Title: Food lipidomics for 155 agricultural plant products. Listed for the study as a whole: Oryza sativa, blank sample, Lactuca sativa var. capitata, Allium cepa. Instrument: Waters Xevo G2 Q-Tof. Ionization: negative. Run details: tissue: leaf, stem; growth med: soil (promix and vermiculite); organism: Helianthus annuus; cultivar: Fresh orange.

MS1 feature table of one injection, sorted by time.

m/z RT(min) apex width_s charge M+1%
277.217 2.38 6.9e2 4 - -
610.368 2.38 4.6e2 2 - -
255.824 2.38 3.4e2 2 - -
1030.570 2.38 2.1e2 7 - -
1014.580 2.38 2.1e2 6 - -
967.560 2.38 2.7e2 4 - -
322.718 2.38 1.7e2 4 - -
635.400 2.38 1.6e2 2 - -
809.356 2.39 1.9e2 2 - -
771.417 2.39 2.4e2 2 - -
1004.552 2.39 1.6e2 2 - -
257.820 2.40 4.5e2 3 - -
144.883 2.40 2.4e2 3 - -
983.549 2.40 2.3e2 3 1 84
879.422 2.40 2.0e2 2 1 66
719.428 2.40 1.7e2 1 - -
757.403 2.40 4.8e2 2 1 55
101.932 2.40 3.4e2 3 - -
110.040 2.40 2.4e2 2 - -
817.420 2.41 2.7e2 2 - -
495.333 2.41 6.5e2 3 - -
783.470 2.41 4.6e2 2 - -
669.448 2.42 6.4e2 1 - -
320.722 2.42 2.0e2 4 - -
255.818 2.42 1.7e2 2 - -
694.455 2.42 1.6e2 2 - -
707.433 2.42 2.6e2 2 - -
496.335 2.42 1.7e2 2 - -
869.469 2.43 6.5e2 4 - -
854.479 2.43 5.1e2 3 - -
691.447 2.43 2.4e2 6 - -
870.524 2.43 5.4e2 2 - -
799.482 2.43 5.7e2 3 1 74
199.807 2.43 2.7e2 4 - -
142.883 2.43 1.6e2 5 - -
407.285 2.44 4.2e2 2 - -
635.394 2.44 3.0e2 3 - -
261.891 2.44 2.7e2 2 - -
695.463 2.44 6.2e2 2 - -
343.276 2.44 3.1e2 2 - -
